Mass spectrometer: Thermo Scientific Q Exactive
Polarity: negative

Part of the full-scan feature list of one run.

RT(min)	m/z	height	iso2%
1.33	263.113	8.2e4	-
1.33	156.001	7.9e4	-
1.33	159.056	7.9e4	-
1.33	86.025	7.1e4	-
1.33	142.917	6.4e4	-
1.33	90.019	6.1e4	-
1.33	192.067	5.9e4	-
1.34	147.066	3.2e5	-
1.34	100.946	2.7e5	-
1.34	202.091	2.2e5	-
1.34	122.025	1.7e5	-
1.34	216.033	1.5e5	-
1.34	173.995	1.3e5	-
1.34	172.098	1.2e5	-
1.34	158.989	1.2e5	-
1.34	163.076	9.2e4	-
1.34	178.051	7.6e4	-
1.34	160.070	6.5e4	-
1.35	183.005	1.1e5	-
1.36	115.921	2.2e5	-
1.36	261.098	6.4e4	-
1.37	410.222	1.9e5	-
1.37	172.040	1.8e5	-
1.37	121.944	1.3e5	-
1.37	92.034	1.3e5	-
1.37	100.934	7.7e4	-
1.37	139.022	7.0e4	-
1.38	353.014	1.8e5	-
1.38	278.995	1.5e5	-
1.38	409.253	8.2e4	-
1.38	427.032	7.7e4	-
1.38	626.270	7.7e4	-
1.38	469.026	7.0e4	-
1.39	189.861	2.0e5	-
1.39	136.862	1.9e5	-
1.39	138.860	1.2e5	-
1.39	277.015	8.3e4	-
1.39	280.992	7.9e4	-
1.39	152.046	5.4e4	-
1.39	295.119	5.1e4	-
1.40	176.836	2.8e5	-
1.40	156.866	2.5e5	-
1.40	203.799	1.9e5	-
1.40	199.714	1.1e5	-
1.40	199.895	1.1e5	-
1.40	219.855	1.1e5	-
1.40	173.842	9.7e4	-
1.40	654.302	9.0e4	-
1.40	175.839	7.9e4	-
1.41	427.169	1.8e5	-
1.41	160.843	1.8e5	-
1.41	173.829	1.6e5	-
1.41	869.610	1.3e5	-
1.41	568.093	8.0e4	-
1.41	182.009	6.8e4	-
1.41	155.046	5.7e4	-
1.42	161.045	1.2e5	-
1.42	188.035	1.1e5	-
1.42	450.045	9.3e4	-
1.42	429.166	5.9e4	-
1.42	214.988	5.8e4	-
1.42	170.829	5.4e4	-
1.42	196.073	4.9e4	-
1.43	151.874	1.7e5	-
1.43	545.067	1.7e5	-
1.43	218.817	1.3e5	-
1.43	220.814	1.2e5	-
1.43	866.591	1.2e5	-
1.43	330.919	1.2e5	-
1.43	152.884	1.2e5	-
1.43	166.833	1.2e5	-
1.43	817.579	1.1e5	-
1.43	842.582	8.9e4	-
1.43	180.859	8.4e4	-
1.43	469.220	7.7e4	-
1.43	410.801	6.3e4	-
1.43	178.859	6.2e4	-
1.43	178.978	5.2e4	-
1.43	844.606	5.0e4	-
1.44	168.832	2.5e5	-
1.44	167.834	2.1e5	-
1.44	192.049	1.1e5	-
1.44	227.023	1.0e5	-
1.44	451.038	8.7e4	-
1.44	170.911	8.1e4	-
1.44	152.936	6.1e4	-
1.44	177.860	5.7e4	-
1.44	497.251	5.3e4	-
1.45	158.847	3.0e5	-
1.45	130.996	2.8e5	-
1.45	155.911	2.4e5	-
1.45	333.091	1.5e5	-
1.45	138.890	1.3e5	-
1.45	221.852	8.9e4	-
1.45	215.967	8.2e4	-
1.45	208.934	7.5e4	-
1.45	227.997	7.1e4	-
1.45	332.916	6.7e4	-
1.45	210.842	6.4e4	-
1.45	258.921	6.2e4	-
1.45	514.284	6.1e4	-
1.45	397.052	6.1e4	-
1.46	171.831	1.9e5	-
1.46	157.908	1.7e5	-
1.46	146.867	1.6e5	-
1.46	173.004	8.3e4	-
1.46	276.978	6.5e4	-
1.46	818.526	5.9e4	-
1.46	162.772	4.6e4	-
1.47	168.914	1.4e5	-
1.47	176.981	1.2e5	-
1.47	130.957	1.1e5	-
1.47	134.946	8.0e4	-
1.47	254.938	7.4e4	-
1.47	148.864	5.9e4	-
1.47	139.015	5.0e4	-
1.48	194.956	1.3e5	-
1.48	154.934	5.6e4	-
1.48	762.508	5.2e4	-
1.48	132.946	4.7e4	-
1.48	211.929	4.1e4	-
1.48	74.940	4.1e4	-
1.49	126.905	2.1e5	-
1.49	252.941	1.7e5	-
1.49	150.887	1.3e5	-
1.49	210.931	7.0e4	-
1.49	276.931	4.6e4	-
1.49	766.539	4.4e4	-
1.49	154.966	4.1e4	-
1.50	197.720	9.8e4	-
1.50	217.108	6.2e4	-
1.51	194.906	9.9e4	-
1.51	164.072	3.7e4	-
1.52	816.531	1.9e5	-
1.52	248.973	9.1e4	-
1.52	105.960	5.8e4	-
1.52	792.531	8.8e4	-
1.52	885.549	4.5e4	-
1.52	162.906	3.5e4	-
1.52	155.046	3.1e4	-
1.53	155.035	3.6e4	-
1.53	125.024	3.3e4	-
1.54	168.066	1.1e5	-
1.54	127.981	9.3e4	-
1.54	153.981	5.2e4	-
1.54	130.944	4.5e4	-
1.54	128.933	4.4e4	-
1.54	199.061	4.3e4	-
1.54	200.951	3.8e4	-
1.55	246.008	1.4e5	-
1.55	180.030	5.0e4	-
1.55	156.998	3.9e4	-
1.55	554.346	3.1e4	-
1.56	130.889	1.5e5	-
1.56	169.017	7.6e4	-
1.56	844.562	6.1e4	-
1.56	132.886	5.7e4	-
1.56	138.056	5.1e4	-
1.56	840.532	4.9e4	-
1.56	174.861	3.7e4	-
1.56	82.978	3.5e4	-
1.56	139.015	3.5e4	-
1.56	170.829	2.7e4	-
1.57	140.964	2.2e5	-
1.57	144.870	1.6e5	-
1.57	128.892	1.5e5	-
1.57	356.915	3.9e4	-
1.57	203.056	3.6e4	-
1.57	117.976	3.5e4	-
1.57	193.108	3.1e4	-
1.57	154.051	3.0e4	-
1.58	251.945	4.6e4	-
1.58	88.040	3.7e4	-
1.58	82.930	3.3e4	-
1.59	141.071	2.5e5	-
1.59	195.724	4.8e4	-
1.59	144.075	3.7e4	-
1.59	239.033	3.2e4	-
1.59	156.912	2.9e4	-
1.59	172.958	2.7e4	-
1.60	197.958	1.3e5	-
1.60	199.954	5.1e4	-
1.60	266.804	3.5e4	-
1.60	155.108	3.3e4	-
1.61	160.914	3.7e4	-
1.62	99.009	9.3e4	-
1.62	158.090	3.0e4	-
1.63	212.970	4.6e4	-
1.63	253.941	3.1e4	-
1.64	216.981	5.2e4	-
1.64	156.067	3.3e4	-
1.67	125.024	2.6e4	-
1.69	195.724	3.8e4	-
1.69	159.905	3.4e4	-
1.71	129.006	7.3e4	-
1.71	242.961	3.6e4	-
1.71	269.838	3.0e4	-
1.71	241.073	2.7e4	-
1.72	271.835	3.1e4	-
1.83	179.842	4.3e4	-
